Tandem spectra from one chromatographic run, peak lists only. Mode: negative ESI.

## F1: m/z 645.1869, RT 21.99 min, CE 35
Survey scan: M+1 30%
very strong (> 50 %)	585.2913
strong (20–50 %)	513.1073 567.1516
medium (5–20 %)	453.1354 603.2603
weak (≤ 5 %)	381.2098 403.3029 435.0271 471.3293

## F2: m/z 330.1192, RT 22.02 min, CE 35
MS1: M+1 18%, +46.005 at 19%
very strong (> 50 %)	312.1472

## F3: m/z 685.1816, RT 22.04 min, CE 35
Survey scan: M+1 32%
very strong (> 50 %)	668.2542
medium (5–20 %)	321.2548 522.0765 540.2265 582.1763 626.2384 630.9230 667.5462
weak (≤ 5 %)	302.9035 496.0898 537.3570 580.8977

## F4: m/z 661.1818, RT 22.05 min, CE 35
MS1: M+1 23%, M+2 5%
very strong (> 50 %)	630.1660
strong (20–50 %)	471.2947 472.2379 539.9926 586.0934 644.2792
medium (5–20 %)	393.9846 411.2139 513.1168 514.0922 568.2601 584.5500 602.3025 629.2242
weak (≤ 5 %)	412.3839 453.2922 454.3843 495.1161 570.2667 620.4918

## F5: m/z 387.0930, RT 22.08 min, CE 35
very strong (> 50 %)	341.2070
strong (20–50 %)	153.1071 225.0644
medium (5–20 %)	197.0794 267.1011

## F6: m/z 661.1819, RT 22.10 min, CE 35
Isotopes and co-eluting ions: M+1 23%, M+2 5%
very strong (> 50 %)	630.2988
strong (20–50 %)	472.1542 586.3071 644.2367
medium (5–20 %)	471.0738 496.1885 514.2951 540.2564 602.2414 615.9946 620.3882 629.2679
weak (≤ 5 %)	424.0275 454.0416 497.1642 568.3464 612.3549 631.2369

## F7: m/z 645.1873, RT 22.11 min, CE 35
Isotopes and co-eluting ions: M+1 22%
very strong (> 50 %)	587.3580 605.2906
strong (20–50 %)	415.2201 615.2678
medium (5–20 %)	283.1972 359.2373 383.1628 397.2042 455.1360 465.7754 485.0023 508.4941 515.2347 555.1780 569.3585 597.5762 629.1374
weak (≤ 5 %)	305.1448 436.1754 440.0568 600.5715 616.9084

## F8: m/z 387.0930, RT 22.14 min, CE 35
very strong (> 50 %)	341.1291
strong (20–50 %)	153.0672 224.9811
medium (5–20 %)	197.1231 267.0784
weak (≤ 5 %)	138.0279

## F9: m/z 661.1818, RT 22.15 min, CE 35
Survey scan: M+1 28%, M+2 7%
very strong (> 50 %)	472.1846 630.2440
strong (20–50 %)	471.3058 586.2453 644.1732
medium (5–20 %)	454.2643 513.4771 514.2165 515.2385 540.1926 568.2837 570.0625 602.3278 612.3089 620.3119 629.2266
weak (≤ 5 %)	430.0278 598.1415

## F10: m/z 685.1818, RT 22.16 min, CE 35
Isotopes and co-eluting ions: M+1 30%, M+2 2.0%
very strong (> 50 %)	668.2218
strong (20–50 %)	582.0485 626.1097 667.2236
medium (5–20 %)	345.2291 363.2609 522.2994 566.0557 625.4064
weak (≤ 5 %)	308.1139 438.2625 520.9274 540.0988

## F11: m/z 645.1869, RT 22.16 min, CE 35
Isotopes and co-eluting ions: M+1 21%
very strong (> 50 %)	587.2838 605.1701 615.2233
strong (20–50 %)	397.1597
medium (5–20 %)	247.1941 265.0892 415.2597 453.1760 454.5535 457.2222 514.3019 534.9023 569.3896 584.0851
weak (≤ 5 %)	221.1555 283.2235 515.4207 629.6398

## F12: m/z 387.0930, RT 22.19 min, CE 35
very strong (> 50 %)	341.0939
strong (20–50 %)	153.0639 225.0588
medium (5–20 %)	197.0531 267.0204
weak (≤ 5 %)	122.9968 137.9013

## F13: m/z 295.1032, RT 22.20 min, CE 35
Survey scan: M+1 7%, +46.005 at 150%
very strong (> 50 %)	133.0257 251.1641
strong (20–50 %)	113.0083 118.9210 128.0710 211.0404
medium (5–20 %)	88.8968 101.0557 115.0906 124.8798 143.1195 161.0749 233.2824 237.1701 249.1200 277.1329
weak (≤ 5 %)	131.0735 159.0443 175.0780 186.9272 223.1234 252.1768

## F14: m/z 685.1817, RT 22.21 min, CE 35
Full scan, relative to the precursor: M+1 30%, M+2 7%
very strong (> 50 %)	667.3470 668.2010
strong (20–50 %)	522.0946 582.2422 625.2175
medium (5–20 %)	346.2492 364.3868 521.1426 540.1926 581.5052 626.1451
weak (≤ 5 %)	285.8263 303.0318 321.1689 404.4005 448.3106 668.8121

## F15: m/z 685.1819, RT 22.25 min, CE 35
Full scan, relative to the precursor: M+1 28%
very strong (> 50 %)	667.2074
strong (20–50 %)	521.1495
medium (5–20 %)	303.1232 320.8535 345.1160 362.8726 539.1285 581.2532 625.2546

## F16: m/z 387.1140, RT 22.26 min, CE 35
very strong (> 50 %)	341.1768
strong (20–50 %)	153.0927 224.9399
medium (5–20 %)	138.0126 197.0172 267.0402
weak (≤ 5 %)	327.1928

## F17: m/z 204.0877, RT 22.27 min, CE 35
very strong (> 50 %)	186.0707
strong (20–50 %)	158.1412
medium (5–20 %)	140.0765
weak (≤ 5 %)	141.9732 144.0973 162.1413 168.0060

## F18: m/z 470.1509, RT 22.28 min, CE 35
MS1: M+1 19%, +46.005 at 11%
very strong (> 50 %)	341.1798
medium (5–20 %)	271.1226 350.1755 410.4184 411.5011 424.0239 452.2120
weak (≤ 5 %)	309.0804 320.1830 322.0482 358.2857 380.1437 385.9128

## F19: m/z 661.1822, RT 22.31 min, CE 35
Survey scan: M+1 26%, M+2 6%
very strong (> 50 %)	471.1889 629.2654
strong (20–50 %)	513.1888 585.3127 643.2815
medium (5–20 %)	453.2854 567.2380 601.1768 619.2852
weak (≤ 5 %)	495.1351 569.2707 587.0113

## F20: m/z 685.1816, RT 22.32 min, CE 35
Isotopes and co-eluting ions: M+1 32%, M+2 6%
very strong (> 50 %)	667.1642
medium (5–20 %)	303.0021 345.1992 521.1783 539.0002 581.1840 625.3045
weak (≤ 5 %)	321.1766 478.7580

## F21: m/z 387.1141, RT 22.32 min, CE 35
very strong (> 50 %)	341.0769
strong (20–50 %)	153.0133 224.9957
medium (5–20 %)	197.0234 267.0765 327.2016
weak (≤ 5 %)	123.0837 138.0468

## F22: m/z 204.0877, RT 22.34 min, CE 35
very strong (> 50 %)	158.0843 186.0250
medium (5–20 %)	140.0427 168.1313
weak (≤ 5 %)	141.9657 144.0746 162.1530

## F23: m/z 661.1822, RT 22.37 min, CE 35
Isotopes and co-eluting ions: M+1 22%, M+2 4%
very strong (> 50 %)	471.3016 629.1514
strong (20–50 %)	513.2624 585.2737 643.2050
medium (5–20 %)	453.1520 567.2707 601.2121 619.2910
weak (≤ 5 %)	411.3547 429.2585 495.1182 617.1091

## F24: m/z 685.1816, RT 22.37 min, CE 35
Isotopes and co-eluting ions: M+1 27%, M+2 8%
very strong (> 50 %)	667.1165
strong (20–50 %)	521.1643
medium (5–20 %)	321.0757 344.9473 539.1495 581.2256 625.1505
weak (≤ 5 %)	303.1584 363.0460

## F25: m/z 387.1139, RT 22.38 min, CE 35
very strong (> 50 %)	225.0450 341.1192
strong (20–50 %)	153.0945 266.9615
medium (5–20 %)	138.0400 197.0812
weak (≤ 5 %)	122.9637 369.1163

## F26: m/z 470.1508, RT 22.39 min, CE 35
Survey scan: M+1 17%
very strong (> 50 %)	341.1277
medium (5–20 %)	161.1556 308.2917 424.1253 426.0521 452.0347
weak (≤ 5 %)	179.1154 265.0738 340.1094 379.9657 394.1436 407.8564 422.4760 451.0815

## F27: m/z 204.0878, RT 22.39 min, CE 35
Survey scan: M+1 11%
very strong (> 50 %)	158.0352 186.0296
medium (5–20 %)	140.0635
weak (≤ 5 %)	114.0041 142.1419 143.9943 162.1258 168.1255

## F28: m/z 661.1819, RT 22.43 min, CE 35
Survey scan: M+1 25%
very strong (> 50 %)	471.1829 629.2002
strong (20–50 %)	513.2160 585.1807
medium (5–20 %)	495.3911 567.1982 601.3248 619.4247 643.2883
weak (≤ 5 %)	411.3055 453.3002 535.1384 568.8502 618.8115

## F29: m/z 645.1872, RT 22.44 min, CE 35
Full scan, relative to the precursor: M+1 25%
very strong (> 50 %)	585.3318
strong (20–50 %)	513.2336 567.1062
medium (5–20 %)	381.2057 453.3214 584.7212 603.2592
weak (≤ 5 %)	305.0081 393.2313 627.0432

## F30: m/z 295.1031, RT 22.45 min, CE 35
very strong (> 50 %)	128.0609
strong (20–50 %)	133.0992
medium (5–20 %)	115.0452 118.9841 251.1707
weak (≤ 5 %)	100.9756 112.9803 161.1137 162.9203 179.1376 211.0769 249.1051

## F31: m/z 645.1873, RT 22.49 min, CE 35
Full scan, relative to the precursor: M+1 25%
very strong (> 50 %)	585.1984
strong (20–50 %)	513.1242 567.2710
medium (5–20 %)	453.2897 525.2236 603.4119

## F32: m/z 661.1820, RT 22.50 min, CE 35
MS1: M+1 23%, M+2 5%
very strong (> 50 %)	472.1600 630.2146 644.1682
strong (20–50 %)	540.1696 586.2875
medium (5–20 %)	471.1082 494.1720 496.2461 513.2165 514.2060 567.2228 568.1177 588.0096 601.3225 620.1288 629.4921 643.1789
weak (≤ 5 %)	279.1646 411.1954 436.3677 572.2230 611.2558

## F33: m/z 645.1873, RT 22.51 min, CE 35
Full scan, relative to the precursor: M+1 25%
very strong (> 50 %)	587.2449 605.2534
strong (20–50 %)	397.1912 415.2355 615.2556
medium (5–20 %)	264.9523 358.9752 511.4035 514.2130 569.4139 573.2363 585.1563 606.4246 629.1803
weak (≤ 5 %)	324.8093 328.8575 513.2283 527.4000 555.3065

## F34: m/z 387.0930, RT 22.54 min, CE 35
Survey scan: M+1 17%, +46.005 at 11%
very strong (> 50 %)	153.0323 225.0752 341.1930
strong (20–50 %)	267.0314
medium (5–20 %)	138.0147 197.1158
weak (≤ 5 %)	123.0024 182.0314 327.0280

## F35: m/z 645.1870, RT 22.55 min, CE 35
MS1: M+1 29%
very strong (> 50 %)	585.2001
strong (20–50 %)	513.2119 567.2047
medium (5–20 %)	453.2386 535.3824 603.3253
weak (≤ 5 %)	380.9747 471.2799 598.6447

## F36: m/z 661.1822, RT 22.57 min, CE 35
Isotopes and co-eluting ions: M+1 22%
very strong (> 50 %)	472.1412 586.2133 630.1682
strong (20–50 %)	540.1635 644.2507
medium (5–20 %)	411.8737 471.2043 495.8884 508.1912 513.3655 514.0601 568.3945 601.8107 618.3435 620.3376
weak (≤ 5 %)	318.0405 329.1083 360.3002 420.8826 435.9720 535.3145 616.1642

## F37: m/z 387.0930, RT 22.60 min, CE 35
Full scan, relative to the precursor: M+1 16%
very strong (> 50 %)	153.1051 225.1212 341.1226
strong (20–50 %)	197.1205 267.1053
medium (5–20 %)	138.0799
weak (≤ 5 %)	327.1684

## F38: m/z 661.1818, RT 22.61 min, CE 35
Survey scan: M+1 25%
very strong (> 50 %)	472.2984 540.1100 586.2774 630.2535
strong (20–50 %)	471.2714 514.2686 644.3117
medium (5–20 %)	297.3161 381.2409 412.1468 436.3400 454.1437 482.0823 513.3707 568.0905 600.9975 602.2978 618.3080 620.4575 629.2358
weak (≤ 5 %)	619.5892 643.6610

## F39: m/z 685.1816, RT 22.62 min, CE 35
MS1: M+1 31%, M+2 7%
very strong (> 50 %)	668.2203
medium (5–20 %)	320.7923 522.2022 539.4744 582.2481 626.3212 642.6326 666.9229
weak (≤ 5 %)	322.1178 527.2203 540.1635 581.3092 613.7901 625.6790 667.5669

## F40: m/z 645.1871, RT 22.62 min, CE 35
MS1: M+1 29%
very strong (> 50 %)	587.3249 605.2933
strong (20–50 %)	397.2162 615.0349
medium (5–20 %)	247.1316 265.1560 377.2982 415.0347 529.3182 555.0842 573.1272 628.8835 629.5141
weak (≤ 5 %)	215.1930 283.0276 317.1602 514.0097 537.6188 546.0237

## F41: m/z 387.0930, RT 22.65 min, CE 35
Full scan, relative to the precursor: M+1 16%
very strong (> 50 %)	153.0629 225.0183 341.1451
strong (20–50 %)	197.0457 267.0441
medium (5–20 %)	123.0370 138.0155
weak (≤ 5 %)	369.2522

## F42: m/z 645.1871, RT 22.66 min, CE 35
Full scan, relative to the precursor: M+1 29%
very strong (> 50 %)	587.2318 605.2987 615.2938
strong (20–50 %)	282.9335 573.3220
medium (5–20 %)	306.8955 317.3691 397.2272 404.1120 415.2278 421.2062 455.2285 500.3679 515.0654 519.0588 537.1524 569.3184 587.8477
weak (≤ 5 %)	247.0550 305.1292 323.1575 457.1862

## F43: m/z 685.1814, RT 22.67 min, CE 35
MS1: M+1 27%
very strong (> 50 %)	668.0627
strong (20–50 %)	522.2120 626.1302
medium (5–20 %)	321.1874 344.9387 436.8846 521.0883 539.3889 540.2716 581.0106 582.0475 639.9789 667.1353
weak (≤ 5 %)	303.2140

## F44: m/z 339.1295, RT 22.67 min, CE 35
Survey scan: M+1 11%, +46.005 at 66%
very strong (> 50 %)	207.0752
medium (5–20 %)	279.2442 293.1923
weak (≤ 5 %)	161.1050 321.1937

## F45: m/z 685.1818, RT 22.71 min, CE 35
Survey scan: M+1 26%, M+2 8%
very strong (> 50 %)	667.1523
strong (20–50 %)	521.2595
medium (5–20 %)	539.0443 581.1493 625.2004
weak (≤ 5 %)	303.1400 321.0862 363.0783

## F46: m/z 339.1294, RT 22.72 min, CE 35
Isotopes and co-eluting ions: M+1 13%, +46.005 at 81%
very strong (> 50 %)	207.0823
medium (5–20 %)	160.9498 279.0794 293.1938
weak (≤ 5 %)	112.8718 321.3112

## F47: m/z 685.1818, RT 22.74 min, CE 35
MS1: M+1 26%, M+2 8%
very strong (> 50 %)	668.2293
strong (20–50 %)	522.3788 626.2731 667.5074
medium (5–20 %)	346.0745 437.2495 521.0964 538.3239 581.1560 582.2562 644.3839
weak (≤ 5 %)	378.9691 521.7451 525.2006 540.1443

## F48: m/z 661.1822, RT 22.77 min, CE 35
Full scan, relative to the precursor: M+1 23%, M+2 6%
very strong (> 50 %)	471.2444 629.2068
strong (20–50 %)	585.1154 643.2715
medium (5–20 %)	429.3418 453.1994 495.2277 513.1423 567.2213 601.1551 619.1854
weak (≤ 5 %)	393.1049 525.1626

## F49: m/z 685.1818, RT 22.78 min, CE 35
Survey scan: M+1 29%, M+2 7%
very strong (> 50 %)	667.2090
strong (20–50 %)	625.1779
medium (5–20 %)	302.8618 521.1722 581.3250
weak (≤ 5 %)	320.9238 344.9994 363.0853 539.2371

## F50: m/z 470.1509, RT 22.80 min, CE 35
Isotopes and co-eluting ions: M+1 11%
very strong (> 50 %)	341.2269
medium (5–20 %)	308.3073 350.2103 365.1723 423.8740
weak (≤ 5 %)	173.9267 264.9715 339.0731

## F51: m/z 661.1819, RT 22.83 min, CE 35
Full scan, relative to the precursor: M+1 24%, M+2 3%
very strong (> 50 %)	471.1431 629.1933
strong (20–50 %)	513.1188 585.2935 643.2045
medium (5–20 %)	453.4164 567.2277 601.2830 619.2187
weak (≤ 5 %)	411.2495 421.1595 495.1942

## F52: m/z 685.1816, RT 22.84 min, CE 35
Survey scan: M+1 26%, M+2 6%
very strong (> 50 %)	667.1703
strong (20–50 %)	521.1083 625.1482
medium (5–20 %)	320.9787 538.9847 581.2154
weak (≤ 5 %)	302.6732 363.1846 479.2436

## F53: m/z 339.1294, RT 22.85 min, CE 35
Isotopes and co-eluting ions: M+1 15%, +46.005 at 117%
very strong (> 50 %)	207.0935
medium (5–20 %)	161.0271 279.1563 293.0522 297.2649 320.8744

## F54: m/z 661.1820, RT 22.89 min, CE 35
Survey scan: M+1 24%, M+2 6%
very strong (> 50 %)	471.2706 629.2519
strong (20–50 %)	585.2234 643.2160
medium (5–20 %)	411.1929 513.1958 567.3173 601.3176 619.2678
weak (≤ 5 %)	453.2333 495.1868

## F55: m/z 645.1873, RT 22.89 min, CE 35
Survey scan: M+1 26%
very strong (> 50 %)	585.2034
strong (20–50 %)	513.1091 567.2004
medium (5–20 %)	453.1588 603.2274
weak (≤ 5 %)	481.1115 627.0416

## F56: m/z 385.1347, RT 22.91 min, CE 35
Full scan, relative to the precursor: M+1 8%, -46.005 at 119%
very strong (> 50 %)	339.2437
weak (≤ 5 %)	325.2021

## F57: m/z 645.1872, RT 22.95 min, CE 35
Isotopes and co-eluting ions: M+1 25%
very strong (> 50 %)	585.1859
strong (20–50 %)	513.1893 567.2982
medium (5–20 %)	453.2020 603.2231
weak (≤ 5 %)	381.4076 421.1995

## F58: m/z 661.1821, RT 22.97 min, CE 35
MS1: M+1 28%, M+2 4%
very strong (> 50 %)	630.2433
strong (20–50 %)	471.1780 472.1447 540.2440 586.3147 629.4809 644.1080
medium (5–20 %)	317.9689 453.2416 454.2174 496.0441 514.2178 568.2937 584.2045 585.2273 602.0845 612.0142 620.2974
weak (≤ 5 %)	411.1970 544.5094 615.8093

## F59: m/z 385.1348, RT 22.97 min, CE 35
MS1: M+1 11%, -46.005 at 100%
very strong (> 50 %)	339.1655

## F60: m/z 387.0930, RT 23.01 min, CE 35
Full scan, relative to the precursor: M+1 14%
very strong (> 50 %)	153.0826 225.0255 341.1010
strong (20–50 %)	197.0976 267.0611
medium (5–20 %)	123.0009 138.0018
weak (≤ 5 %)	181.9652 327.1926 369.1082

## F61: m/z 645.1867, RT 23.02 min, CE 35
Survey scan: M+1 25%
very strong (> 50 %)	585.2931
strong (20–50 %)	513.1905 567.2539
medium (5–20 %)	321.0795 453.1262 603.3588

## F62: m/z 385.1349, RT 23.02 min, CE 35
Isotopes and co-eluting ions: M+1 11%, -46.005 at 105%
very strong (> 50 %)	339.2017
weak (≤ 5 %)	341.0642

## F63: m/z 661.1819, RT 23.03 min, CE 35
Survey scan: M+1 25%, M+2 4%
very strong (> 50 %)	630.1373
strong (20–50 %)	471.3284 472.3005 540.0505 586.3168 629.1514
medium (5–20 %)	412.2760 421.1216 454.1270 513.0584 514.2606 567.3151 568.2474 585.6845 619.3339 620.2397 644.2914
weak (≤ 5 %)	328.9819 381.0063 413.1820 602.3794 642.8837

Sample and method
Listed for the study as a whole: Petroselinum crispum, blank sample
Instrument: LTQ-FT (Thermo Fisher Scientific)
This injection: treatment: greenhouse grown, 34S labeled; tissue: shoot; cultivar: Paramount; organism: Petroselinum crispum
Data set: LC-MS analysis of parsley
Accession: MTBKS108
